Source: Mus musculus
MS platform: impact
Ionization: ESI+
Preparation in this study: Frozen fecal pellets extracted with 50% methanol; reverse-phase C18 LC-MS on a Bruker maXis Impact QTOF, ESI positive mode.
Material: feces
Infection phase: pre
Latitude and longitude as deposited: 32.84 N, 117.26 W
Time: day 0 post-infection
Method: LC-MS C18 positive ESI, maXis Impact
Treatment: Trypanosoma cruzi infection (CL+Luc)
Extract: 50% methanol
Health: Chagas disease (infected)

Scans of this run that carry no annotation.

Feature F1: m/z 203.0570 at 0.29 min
203.055 | 11
174.991 | 44
164.997 | 11
162.997 | 21
161.036 | 21
158.133 | 100
156.981 | 26
142.093 | 15
135.002 | 10
133.039 | 19
131.025 | 20
119.025 | 41
117.060 | 11
115.030 | 10
103.031 | 13
102.097 | 13
101.016 | 13
100.083 | 18
98.982 | 11
84.088 | 17
71.067 | 16
71.059 | 13

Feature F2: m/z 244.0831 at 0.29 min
244.083 | 16
220.985 | 49
219.989 | 24
218.987 | 100
201.981 | 12
200.977 | 31
195.040 | 19
192.991 | 37
191.994 | 19
190.994 | 86
172.983 | 28
164.998 | 29
164.001 | 28
162.999 | 95
161.035 | 16
155.088 | 13
154.973 | 12
146.989 | 13
144.990 | 42
135.005 | 16
131.026 | 15
126.977 | 13

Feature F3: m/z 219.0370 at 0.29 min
190.994 | 10
173.035 | 12
165.030 | 8
162.999 | 14
161.035 | 22
159.019 | 11
149.032 | 19
148.021 | 12
147.019 | 100
143.026 | 21
137.036 | 27
131.025 | 28
130.011 | 7
129.009 | 52
121.022 | 11
120.026 | 8
119.025 | 81
113.015 | 17
111.009 | 6
103.013 | 9
101.015 | 48
83.005 | 6

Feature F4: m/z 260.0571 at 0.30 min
234.965 | 16
220.987 | 18
219.038 | 24
190.994 | 27
177.030 | 16
173.036 | 24
162.998 | 14
161.035 | 38
159.019 | 27
155.026 | 13
149.020 | 11
148.020 | 15
147.019 | 100
143.025 | 32
137.032 | 19
131.024 | 27
131.007 | 12
129.009 | 68
119.025 | 50
101.016 | 15
84.967 | 24
84.088 | 18

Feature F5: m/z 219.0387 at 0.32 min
190.994 | 23
173.035 | 12
165.028 | 7
164.997 | 7
162.999 | 31
161.035 | 24
159.020 | 8
155.024 | 8
149.032 | 9
149.017 | 12
148.021 | 15
147.019 | 100
144.989 | 7
143.025 | 30
137.035 | 30
131.025 | 32
129.009 | 65
121.023 | 8
119.025 | 84
113.014 | 11
101.015 | 54
84.967 | 11

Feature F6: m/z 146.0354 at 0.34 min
137.035 | 8
123.020 | 7
107.006 | 5
102.977 | 7
102.098 | 6
102.060 | 7
88.997 | 6
86.104 | 30
85.090 | 7
84.970 | 8
84.088 | 100
84.051 | 35

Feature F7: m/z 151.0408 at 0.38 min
147.037 | 5
146.036 | 23
129.027 | 4
128.025 | 34
125.018 | 4
124.021 | 4
123.019 | 51
119.041 | 3
118.041 | 18
110.015 | 17
107.007 | 8
106.010 | 10
105.010 | 100
101.033 | 4
100.031 | 17
96.995 | 14
95.067 | 4
88.997 | 5
88.000 | 8
87.000 | 78
82.021 | 12
68.990 | 24

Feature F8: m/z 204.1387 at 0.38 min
204.139 | 28
200.995 | 38
195.041 | 23
182.985 | 100
177.029 | 9
174.990 | 14
173.001 | 29
164.975 | 22
164.000 | 13
158.135 | 65
157.007 | 48
156.982 | 10
154.992 | 16
151.027 | 9
138.997 | 34
133.039 | 9
131.027 | 10
128.993 | 9
120.985 | 18
102.976 | 14
71.068 | 11
70.074 | 9

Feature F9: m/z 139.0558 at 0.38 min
139.056 | 16
137.050 | 51
123.061 | 9
121.046 | 71
119.042 | 43
118.924 | 5
110.041 | 34
97.046 | 7
96.050 | 5
95.068 | 30
94.043 | 7
93.052 | 100
92.034 | 9
81.052 | 11
68.059 | 5

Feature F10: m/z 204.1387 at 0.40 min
204.139 | 36
200.995 | 29
195.040 | 22
182.985 | 82
177.030 | 21
174.990 | 19
173.003 | 24
164.976 | 31
159.137 | 13
158.134 | 100
157.008 | 35
156.983 | 9
154.990 | 16
138.997 | 40
138.063 | 10
131.025 | 11
122.065 | 10
120.986 | 13
102.098 | 11
99.050 | 11
84.088 | 9
71.067 | 13

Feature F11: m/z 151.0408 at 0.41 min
146.035 | 21
136.022 | 5
135.036 | 8
128.052 | 5
128.025 | 42
125.017 | 6
124.021 | 7
123.019 | 41
118.041 | 17
110.041 | 15
110.015 | 17
107.008 | 8
106.011 | 9
105.010 | 100
100.031 | 18
98.981 | 8
96.993 | 13
88.998 | 6
88.000 | 6
87.000 | 74
82.022 | 15
68.990 | 15

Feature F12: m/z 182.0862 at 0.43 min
174.989 | 8
173.003 | 5
163.996 | 6
157.006 | 7
154.990 | 6
149.034 | 8
148.044 | 7
147.050 | 7
138.997 | 6
136.082 | 74
131.024 | 6
123.050 | 53
119.056 | 54
118.073 | 6
113.970 | 5
113.014 | 5
109.071 | 5
107.055 | 17
105.051 | 9
97.975 | 5
95.056 | 46
91.061 | 100
